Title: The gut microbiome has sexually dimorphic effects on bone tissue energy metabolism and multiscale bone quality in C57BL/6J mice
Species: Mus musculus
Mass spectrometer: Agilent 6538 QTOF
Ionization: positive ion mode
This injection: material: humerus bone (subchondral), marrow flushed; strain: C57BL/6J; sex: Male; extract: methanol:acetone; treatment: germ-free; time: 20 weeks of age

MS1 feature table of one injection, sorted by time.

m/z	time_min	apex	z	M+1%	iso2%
161.977	11.61	1.5e3	-	-	-
243.888	11.61	1.1e3	-	-	-
102.007	11.61	9.4e2	-	-	-
126.961	11.63	2.4e3	-	-	-
113.939	11.63	1.6e3	-	-	-
111.940	11.65	2.1e3	-	-	-
133.924	11.65	2.1e3	-	-	-
157.891	11.65	1.1e3	-	-	-
102.940	11.68	1.4e3	-	-	-
324.886	11.68	1.2e3	-	-	-
132.099	11.68	9.7e2	-	-	-
349.176	11.68	8.4e2	-	-	-
124.160	11.70	1.3e3	-	-	-
134.940	11.70	8.1e2	-	-	-
120.968	11.75	3.5e3	-	-	-
184.883	11.77	4.0e3	-	-	-
519.879	11.77	1.7e3	-	-	-
132.899	11.77	1.6e3	-	-	-
381.291	11.79	9.3e2	-	-	-
105.940	11.81	2.0e3	-	-	-
102.053	11.81	1.7e3	-	-	-
141.933	11.81	1.2e3	-	-	-
318.871	11.81	1.1e3	-	-	-
130.155	11.84	2.3e3	-	-	-
166.128	11.84	2.1e3	-	-	-
161.977	11.86	2.4e3	-	-	-
128.960	11.86	1.0e3	-	-	-
150.123	11.88	2.3e3	-	-	-
226.158	11.88	9.9e2	-	-	-
178.884	11.88	9.0e2	-	-	-
157.886	11.93	1.7e3	-	-	-
126.997	11.93	1.6e3	-	-	-
139.121	11.93	1.4e3	-	-	-
123.135	11.95	2.0e3	-	-	-
241.877	11.95	1.6e3	-	-	-
197.910	11.99	1.3e3	-	-	-
193.972	11.99	1.0e3	-	-	-
124.160	12.02	9.8e2	-	-	-
239.234	12.04	1.2e3	-	-	-
139.117	12.04	8.2e2	-	-	-
197.915	12.06	1.2e3	-	-	-
124.163	12.06	1.1e3	-	-	-
132.099	12.06	1.1e3	-	-	-
285.271	12.09	1.5e3	-	-	-
215.119	12.09	1.3e3	-	-	-
126.124	12.09	9.8e2	-	-	-
111.965	12.09	9.2e2	-	-	-
174.143	12.11	3.0e3	-	-	-
150.127	12.13	2.6e3	-	-	-
111.940	12.13	1.9e3	-	-	-
172.089	12.13	1.6e3	-	-	-
100.942	12.13	1.3e3	-	-	-
140.915	12.18	1.6e3	-	-	-
110.056	12.18	1.4e3	-	-	-
161.101	12.18	8.4e2	-	-	-
220.932	12.20	1.5e3	-	-	-
318.871	12.20	1.0e3	-	-	-
381.291	12.20	9.1e2	-	-	-
110.956	12.24	1.1e3	-	-	-
112.976	12.24	9.2e2	-	-	-
123.139	12.27	1.7e3	-	-	-
148.906	12.29	1.6e3	-	-	-
124.175	12.31	9.2e2	-	-	-
204.889	12.34	1.9e3	-	-	-
245.095	12.34	1.8e3	-	-	-
162.123	12.34	1.7e3	-	-	-
108.961	12.36	3.5e3	-	-	-
110.071	12.36	2.2e3	-	-	-
128.956	12.36	1.2e3	-	-	-
100.074	12.36	1.1e3	-	-	-
305.154	12.40	1.7e3	-	-	-
214.141	12.40	1.5e3	-	-	-
132.063	12.40	1.3e3	-	-	-
381.291	12.40	1.0e3	-	-	-
192.937	12.40	1.0e3	-	-	-
114.088	12.40	8.9e2	-	-	-
563.705	12.43	1.4e3	-	-	-
168.933	12.43	1.0e3	-	-	-
324.886	12.47	1.3e3	-	-	-
100.939	12.47	1.1e3	-	-	-
174.874	12.49	1.4e3	-	-	-
139.117	12.49	1.2e3	-	-	-
193.991	12.49	1.0e3	-	-	-
132.899	12.49	9.2e2	-	-	-
425.210	12.52	9.7e2	-	-	-
132.075	12.54	1.2e3	-	-	-
113.939	12.56	1.5e3	-	-	-
126.997	12.56	1.5e3	-	-	-
152.901	12.56	1.5e3	-	-	-
126.961	12.59	2.5e3	-	-	-
1243.959	12.61	1.1e3	-	-	-
141.957	12.63	2.5e3	-	-	-
239.234	12.63	1.4e3	-	-	-
243.936	12.65	1.5e3	-	-	-
114.088	12.65	1.4e3	-	-	-
295.188	12.65	1.2e3	-	-	-
108.957	12.68	2.9e3	-	-	-
166.133	12.68	1.5e3	-	-	-
241.882	12.68	1.1e3	-	-	-
124.163	12.68	1.0e3	-	-	-
134.093	12.70	1.8e3	-	-	-
102.937	12.70	1.2e3	-	-	-
158.976	12.70	1.1e3	-	-	-
142.945	12.72	1.3e3	-	-	-
193.923	12.72	1.1e3	-	-	-
215.119	12.74	1.9e3	-	-	-
285.271	12.77	1.8e3	-	-	-
267.113	12.77	9.1e2	-	-	-
217.097	12.79	4.0e3	-	-	-
110.067	12.79	2.1e3	-	-	-
198.125	12.79	1.4e3	-	-	-
150.123	12.81	2.5e3	-	-	-
236.851	12.81	1.2e3	-	-	-
141.953	12.83	2.0e3	-	-	-
100.928	12.83	1.7e3	-	-	-
193.972	12.83	1.3e3	-	-	-
1521.956	12.83	9.2e2	-	-	-
126.965	12.86	2.2e3	-	-	-
214.136	12.86	1.8e3	-	-	-
110.974	12.86	1.2e3	-	-	-
108.957	12.88	2.9e3	-	-	-
114.918	12.88	1.6e3	-	-	-
215.083	12.88	1.0e3	-	-	-
126.124	12.90	2.2e3	-	-	-
120.964	12.90	2.1e3	-	-	-
152.901	12.90	1.1e3	-	-	-
148.110	12.90	1.0e3	-	-	-
193.928	12.93	1.2e3	-	-	-
200.852	12.93	8.9e2	-	-	-
120.078	12.95	1.8e3	-	-	-
105.940	12.97	1.7e3	-	-	-
297.164	12.97	1.1e3	-	-	-
121.086	12.99	1.3e3	-	-	-
107.070	12.99	1.3e3	-	-	-
139.104	13.04	1.6e3	-	-	-
158.959	13.04	1.5e3	-	-	-
122.946	13.04	1.4e3	-	-	-
107.006	13.04	1.2e3	-	-	-
100.939	13.04	1.1e3	-	-	-
108.961	13.06	3.0e3	-	-	-
110.941	13.06	2.2e3	-	-	-
215.124	13.08	1.7e3	-	-	-
1521.955	13.08	1.1e3	-	-	-
608.128	13.11	1.8e3	-	-	-
607.931	13.11	1.5e3	-	-	-
140.915	13.11	1.2e3	-	-	-
166.128	13.13	1.4e3	-	-	-
289.119	13.13	1.3e3	-	-	-
256.902	13.13	1.1e3	-	-	-
161.977	13.15	1.3e3	-	-	-
215.083	13.15	1.0e3	-	-	-
150.127	13.18	2.0e3	-	-	-
162.123	13.20	1.4e3	-	-	-
126.089	13.20	1.2e3	-	-	-
107.006	13.20	1.1e3	-	-	-
197.910	13.24	1.0e3	-	-	-
99.998	13.24	9.7e2	-	-	-
305.148	13.27	1.8e3	-	-	-
221.874	13.27	1.3e3	-	-	-
123.154	13.27	1.1e3	-	-	-
123.054	13.31	2.3e3	-	-	-
625.741	13.31	1.7e3	-	-	-
243.888	13.31	1.0e3	-	-	-
150.123	13.33	2.3e3	-	-	-
294.896	13.33	1.3e3	-	-	-
215.119	13.33	1.2e3	-	-	-
226.173	13.33	8.1e2	-	-	-
109.099	13.33	7.8e2	-	-	-
126.961	13.36	2.0e3	-	-	-
111.940	13.36	1.8e3	-	-	-
301.134	13.36	1.5e3	-	-	-
198.909	13.36	1.2e3	-	-	-
175.915	13.36	1.2e3	-	-	-
131.999	13.38	4.8e3	-	-	-
1559.910	13.38	1.7e3	-	-	-
1521.943	13.38	8.8e2	-	-	-
193.991	13.40	1.5e3	-	-	-
324.886	13.40	1.0e3	-	-	-
120.964	13.43	2.4e3	-	-	-
114.918	13.43	1.5e3	-	-	-
295.188	13.43	1.4e3	-	-	-
108.957	13.45	3.3e3	-	-	-
105.940	13.45	1.6e3	-	-	-
160.176	13.45	1.5e3	-	-	-
126.062	13.45	8.7e2	-	-	-
132.063	13.47	2.1e3	-	-	-
134.891	13.47	1.4e3	-	-	-
226.901	13.47	1.2e3	-	-	-
100.956	13.49	5.9e3	-	-	-
213.886	13.49	1.4e3	-	-	-
125.960	13.49	1.2e3	-	-	-
134.940	13.52	1.2e3	-	-	-
166.936	13.54	1.5e3	-	-	-
214.136	13.54	1.4e3	-	-	-
173.076	13.54	9.9e2	-	-	-
220.927	13.56	1.5e3	-	-	-
218.915	13.56	1.1e3	-	-	-
239.234	13.56	1.1e3	-	-	-
124.012	13.56	9.8e2	-	-	-
241.877	13.56	9.4e2	-	-	-
110.956	13.58	1.1e3	-	-	-
100.074	13.58	9.3e2	-	-	-
294.896	13.61	1.2e3	-	-	-
100.932	13.63	1.8e3	-	-	-
140.915	13.63	1.3e3	-	-	-
148.906	13.63	1.0e3	-	-	-
141.953	13.65	1.8e3	-	-	-
132.099	13.65	1.7e3	-	-	-
152.901	13.65	1.1e3	-	-	-
141.957	13.67	2.8e3	-	-	-
110.056	13.67	9.8e2	-	-	-
295.188	13.70	1.1e3	-	-	-
166.128	13.70	9.3e2	-	-	-
148.110	13.72	1.7e3	-	-	-
116.928	13.72	1.5e3	-	-	-
164.929	13.72	1.3e3	-	-	-
142.945	13.72	1.3e3	-	-	-
100.928	13.72	1.1e3	-	-	-
124.160	13.72	8.3e2	-	-	-
120.968	13.74	3.1e3	-	-	-
301.134	13.74	1.3e3	-	-	-
139.002	13.74	9.3e2	-	-	-
158.976	13.77	1.9e3	-	-	-
240.953	13.77	7.6e2	-	-	-
100.956	13.79	6.7e3	-	-	-
111.943	13.79	1.7e3	-	-	-
381.291	13.79	1.1e3	-	-	-
104.104	13.79	1.1e3	-	-	-
554.470	13.86	1.2e3	-	-	-
285.276	13.88	2.3e3	-	-	-
116.973	13.88	1.2e3	-	-	-
111.940	13.90	2.0e3	-	-	-
100.074	13.92	1.6e3	-	-	-
305.148	13.97	1.8e3	-	-	-
214.136	13.99	1.5e3	-	-	-
111.943	14.02	1.7e3	-	-	-
158.972	14.02	1.4e3	-	-	-
226.152	14.02	1.2e3	-	-	-
561.972	14.04	1.9e3	-	-	-
166.128	14.04	1.6e3	-	-	-
289.119	14.06	1.5e3	-	-	-
218.915	14.06	1.0e3	-	-	-
285.271	14.08	2.2e3	-	-	-
126.961	14.08	1.7e3	-	-	-
198.909	14.08	1.2e3	-	-	-
141.957	14.11	2.0e3	-	-	-
111.940	14.11	1.7e3	-	-	-
148.906	14.11	1.5e3	-	-	-
174.874	14.11	1.3e3	-	-	-
114.951	14.13	2.0e3	-	-	-
244.915	14.15	2.6e3	-	-	-
126.957	14.15	1.6e3	-	-	-
126.062	14.15	1.2e3	-	-	-
193.972	14.15	1.1e3	-	-	-
123.962	14.17	2.5e3	-	-	-
148.105	14.17	1.2e3	-	-	-
100.928	14.20	1.8e3	-	-	-
142.945	14.20	1.7e3	-	-	-
215.119	14.20	1.6e3	-	-	-
193.991	14.20	1.1e3	-	-	-
256.261	14.20	9.3e2	-	-	-
100.953	14.22	5.2e3	-	-	-
204.884	14.22	1.3e3	-	-	-
136.996	14.24	2.1e3	-	-	-
175.915	14.24	1.5e3	-	-	-
148.093	14.24	1.2e3	-	-	-
162.916	14.27	1.7e3	-	-	-
220.932	14.27	1.5e3	-	-	-
130.155	14.29	1.2e3	-	-	-
218.915	14.29	1.2e3	-	-	-
295.188	14.29	1.1e3	-	-	-
305.154	14.31	1.5e3	-	-	-
123.966	14.33	2.8e3	-	-	-
173.076	14.33	1.1e3	-	-	-
134.891	14.33	1.1e3	-	-	-
243.936	14.36	1.3e3	-	-	-
132.071	14.36	1.2e3	-	-	-
168.951	14.36	1.1e3	-	-	-
126.961	14.38	1.9e3	-	-	-
139.002	14.38	1.2e3	-	-	-
138.961	14.38	9.4e2	-	-	-
102.127	14.40	1.9e3	-	-	-
102.007	14.40	9.3e2	-	-	-
126.997	14.42	1.6e3	-	-	-
114.955	14.42	1.5e3	-	-	-
262.918	14.42	1.3e3	-	-	-
133.924	14.42	1.3e3	-	-	-
158.972	14.42	1.1e3	-	-	-
108.961	14.47	2.3e3	-	-	-
175.915	14.47	1.0e3	-	-	-
144.990	14.49	8.2e2	-	-	-
256.902	14.51	1.0e3	-	-	-
166.128	14.51	1.0e3	-	-	-
164.925	14.54	2.3e3	-	-	-
141.953	14.54	2.1e3	-	-	-
134.891	14.54	1.1e3	-	-	-
324.886	14.54	8.7e2	-	-	-
100.074	14.58	1.6e3	-	-	-
250.174	14.58	1.2e3	-	-	-
134.093	14.61	1.5e3	-	-	-
143.995	14.63	2.0e3	-	-	-
111.943	14.63	1.6e3	-	-	-
134.940	14.63	1.1e3	-	-	-
158.976	14.65	2.0e3	-	-	-
425.210	14.65	1.2e3	-	-	-
117.931	14.65	9.5e2	-	-	-
285.276	14.67	2.8e3	-	-	-
114.951	14.67	1.3e3	-	-	-
267.113	14.70	1.3e3	-	-	-
110.056	14.70	1.2e3	-	-	-
220.880	14.70	9.5e2	-	-	-
141.957	14.72	2.6e3	-	-	-
240.953	14.72	1.3e3	-	-	-
262.918	14.72	1.1e3	-	-	-
139.002	14.72	1.1e3	-	-	-
110.974	14.74	1.0e3	-	-	-
132.899	14.74	9.2e2	-	-	-
114.914	14.76	1.4e3	-	-	-
243.936	14.76	1.3e3	-	-	-
126.062	14.76	1.2e3	-	-	-
130.982	14.76	1.1e3	-	-	-
214.136	14.79	1.7e3	-	-	-
100.074	14.81	1.1e3	-	-	-
172.089	14.81	1.1e3	-	-	-
120.964	14.83	2.7e3	-	-	-
305.154	14.83	1.9e3	-	-	-
105.940	14.86	1.6e3	-	-	-
239.234	14.86	1.1e3	-	-	-
133.924	14.88	1.5e3	-	-	-
162.123	14.88	1.4e3	-	-	-
175.915	14.88	1.1e3	-	-	-
123.154	14.90	8.5e2	-	-	-
102.937	14.92	1.1e3	-	-	-
212.140	14.95	1.8e3	-	-	-
148.110	14.95	1.5e3	-	-	-
114.088	14.95	1.1e3	-	-	-
1521.957	14.95	9.3e2	-	-	-
120.968	14.97	3.0e3	-	-	-
137.000	14.97	2.7e3	-	-	-
114.955	14.97	1.7e3	-	-	-
215.083	15.04	1.1e3	-	-	-
193.991	15.04	1.0e3	-	-	-
285.271	15.06	2.7e3	-	-	-
130.998	15.06	2.5e3	-	-	-
158.946	15.06	1.2e3	-	-	-
270.912	15.06	1.1e3	-	-	-
300.910	15.08	1.1e3	-	-	-
100.939	15.11	1.3e3	-	-	-
128.948	15.11	1.2e3	-	-	-
126.961	15.13	1.9e3	-	-	-
262.918	15.13	1.4e3	-	-	-
132.071	15.15	1.2e3	-	-	-
126.997	15.15	9.7e2	-	-	-
267.113	15.17	1.5e3	-	-	-
130.982	15.17	1.1e3	-	-	-
146.077	15.22	1.5e3	-	-	-
289.119	15.24	1.3e3	-	-	-
1521.959	15.24	9.9e2	-	-	-
296.882	15.24	9.8e2	-	-	-
141.957	15.26	2.5e3	-	-	-
305.154	15.26	1.9e3	-	-	-
295.188	15.26	1.2e3	-	-	-
301.140	15.31	1.6e3	-	-	-
136.996	15.33	2.4e3	-	-	-
158.959	15.33	1.6e3	-	-	-
240.958	15.35	1.2e3	-	-	-
123.007	15.35	1.2e3	-	-	-
123.966	15.38	2.4e3	-	-	-
239.234	15.38	1.1e3	-	-	-
204.884	15.38	9.6e2	-	-	-
141.933	15.40	1.2e3	-	-	-
125.960	15.40	1.0e3	-	-	-
215.119	15.42	1.5e3	-	-	-
218.915	15.42	1.2e3	-	-	-
161.977	15.45	1.8e3	-	-	-
240.953	15.45	1.2e3	-	-	-
173.076	15.45	1.1e3	-	-	-
120.968	15.47	2.4e3	-	-	-
220.932	15.47	1.8e3	-	-	-
111.940	15.47	1.5e3	-	-	-
110.067	15.49	1.7e3	-	-	-
319.219	15.49	1.0e3	-	-	-
141.953	15.51	2.3e3	-	-	-
148.906	15.51	1.6e3	-	-	-
120.078	15.51	1.5e3	-	-	-
160.176	15.51	1.5e3	-	-	-
105.940	15.51	1.4e3	-	-	-
270.912	15.51	1.2e3	-	-	-
381.291	15.56	1.4e3	-	-	-
289.119	15.58	1.5e3	-	-	-
117.931	15.58	1.3e3	-	-	-
245.095	15.63	1.5e3	-	-	-
132.099	15.63	1.4e3	-	-	-
243.936	15.63	1.1e3	-	-	-
193.991	15.63	1.1e3	-	-	-
282.897	15.63	1.0e3	-	-	-
174.143	15.65	2.0e3	-	-	-
184.883	15.67	2.1e3	-	-	-
152.901	15.67	1.1e3	-	-	-
323.221	15.67	1.0e3	-	-	-
